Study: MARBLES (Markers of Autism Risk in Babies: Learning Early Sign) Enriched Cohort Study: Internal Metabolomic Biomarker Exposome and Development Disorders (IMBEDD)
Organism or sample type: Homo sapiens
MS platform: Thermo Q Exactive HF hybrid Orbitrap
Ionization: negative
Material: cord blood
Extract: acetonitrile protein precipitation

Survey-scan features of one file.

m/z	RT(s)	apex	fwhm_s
508.810	70	3.3e4	4
336.875	71	4.3e5	10
131.083	71	1.7e5	37
236.922	71	6.4e4	4
411.203	71	6.1e4	7
215.129	71	6.0e4	4
248.919	71	6.0e4	19
342.904	71	4.9e4	19
586.766	71	4.6e4	8
586.745	71	4.3e4	1
822.678	71	3.5e4	2
504.781	71	3.0e4	4
348.876	71	2.9e4	2
396.832	71	2.6e4	5
588.742	71	2.5e4	2
252.914	71	6.5e5	13
380.844	71	1.5e5	9
420.837	71	1.2e5	10
486.829	71	7.2e4	7
296.904	71	6.1e4	12
186.919	71	5.7e4	15
632.751	71	3.4e4	3
91.020	71	3.2e4	33
422.835	71	3.0e4	4
486.809	71	1.5e5	9
239.129	71	1.2e5	5
654.733	71	5.2e4	8
442.840	71	5.1e4	9
426.866	71	4.8e4	2
382.863	71	4.1e4	4
464.827	71	1.1e5	9
570.770	71	1.1e5	7
330.891	71	8.9e4	14
502.804	71	7.3e4	8
326.846	71	6.1e4	7
406.861	71	5.7e4	8
145.062	71	5.2e4	14
351.022	71	5.2e4	7
167.108	71	5.0e4	4
167.066	71	4.9e4	6
159.057	71	4.4e4	7
460.806	71	3.9e4	4
458.814	71	3.3e4	3
264.914	71	3.2e4	3
158.970	71	3.1e4	7
260.107	71	3.0e4	5
117.211	72	3.0e5	2
334.860	72	3.0e5	12
298.881	72	1.1e5	10
229.060	72	1.1e5	11
252.896	72	9.1e4	17
502.782	72	7.3e4	8
193.124	72	6.6e4	9
420.819	72	5.2e4	7
215.044	72	5.1e4	17
488.807	72	4.9e4	5
123.981	72	4.5e4	42
402.868	72	4.5e4	6
416.863	72	4.0e4	2
230.057	72	4.0e4	7
89.030	72	3.6e4	11
258.859	72	2.7e4	3
234.924	72	5.1e5	27
318.886	72	4.2e5	14
144.955	72	2.7e5	32
402.847	72	2.4e5	13
214.919	72	9.2e4	13
336.858	72	7.9e4	12
312.878	72	6.8e4	10
306.865	72	6.2e4	10
167.039	72	5.5e4	4
286.854	72	5.1e4	8
382.843	72	4.7e4	6
344.999	72	4.3e4	11
548.808	72	3.8e4	2
383.154	72	3.8e4	6
408.792	72	3.7e4	3
414.853	72	3.2e4	7
270.901	72	2.7e4	6
157.124	72	1.7e5	8
418.821	72	1.5e5	12
100.965	72	1.3e5	53
254.912	72	1.0e5	12
320.884	72	7.5e4	12
292.883	72	4.5e4	12
376.844	72	3.9e4	7
398.879	72	3.5e4	3
146.953	72	3.0e4	16
504.800	72	3.0e4	2
454.798	72	2.7e4	3
266.872	72	1.9e5	14
117.231	72	1.2e5	2
242.885	72	5.6e4	15
392.818	72	4.9e4	7
117.169	72	4.4e4	4
146.046	72	3.3e4	3
396.860	72	3.2e4	7
150.002	72	2.6e4	4
124.008	72	2.5e4	10
118.931	73	2.4e5	22
268.888	73	2.1e5	12
180.931	73	1.1e5	24
374.852	73	6.0e4	16
592.773	73	3.6e4	2
89.019	73	3.6e4	11
328.844	73	2.6e4	5
256.843	73	2.4e4	10
250.898	73	5.6e5	18
168.952	73	3.0e5	28
194.104	73	1.1e5	14
396.839	73	7.0e4	9
570.792	73	6.8e4	6
130.964	73	6.3e4	13
270.886	73	5.0e4	10
434.816	73	4.8e4	12
264.893	73	4.3e4	5
329.176	73	4.1e4	14
524.784	73	3.5e4	4
316.906	73	3.2e4	4
310.854	73	3.1e4	8
370.836	73	3.5e4	7
164.072	73	3.3e4	2
282.867	73	3.1e4	11
366.996	73	2.9e4	3
342.000	73	2.7e4	12
184.926	73	8.1e4	15
240.974	73	3.2e4	3
390.826	73	2.8e4	7
242.867	73	2.5e4	2
117.211	74	2.8e5	2
117.232	74	1.1e5	2
434.795	74	3.5e4	6
212.942	74	9.7e4	28
476.780	74	3.3e4	8
90.988	74	3.3e4	25
434.264	74	3.0e4	3
257.066	74	2.8e4	3
202.892	74	4.7e4	12
315.042	74	4.6e4	7
352.873	74	3.8e4	4
88.041	74	3.0e4	24
328.873	74	2.8e4	2
352.832	74	2.8e4	4
209.067	74	2.7e4	2
117.189	75	8.6e4	10
418.842	75	6.4e4	15
154.062	75	4.0e4	30
117.208	75	1.4e5	1
117.209	75	1.4e5	3
350.834	75	1.0e5	9
228.916	75	9.6e4	13
358.878	75	8.2e4	16
285.990	75	3.9e4	14
670.727	75	3.3e4	4
368.868	75	2.8e4	8
136.041	75	2.7e4	7
393.229	75	2.6e4	3
407.208	75	2.4e5	17
240.869	75	8.0e4	19
268.870	75	5.2e4	12
143.979	75	4.0e4	4
117.204	75	4.0e4	3
164.072	75	3.1e4	4
326.828	75	2.3e4	2
117.211	75	2.4e5	2
172.958	75	2.1e5	6
262.904	75	1.8e5	22
406.196	75	1.7e5	13
433.260	75	1.1e5	5
346.865	75	7.4e4	11
368.847	75	3.9e4	12
440.824	75	3.8e4	10
518.777	75	3.5e4	6
366.829	75	2.9e4	3
408.869	75	2.8e4	3
424.850	75	2.3e4	3
158.061	76	1.8e5	7
513.290	76	1.5e5	10
549.290	76	1.3e5	4
350.855	76	9.1e4	11
284.886	76	8.5e4	19
324.831	76	4.9e4	11
132.030	76	3.8e4	13
142.996	76	3.1e4	4
96.978	76	2.8e4	4
388.810	76	2.8e4	2
329.040	76	8.2e4	22
372.837	76	4.8e4	9
158.924	76	3.1e4	14
242.867	76	2.5e4	8
165.041	76	2.2e4	2
335.048	76	2.2e4	5
308.857	76	6.6e4	15
91.029	76	3.4e4	8
117.207	76	1.2e5	2
304.849	76	3.6e4	2
238.877	76	3.3e4	9
124.041	76	2.9e4	9
297.047	76	2.5e4	3
142.983	77	8.5e4	2
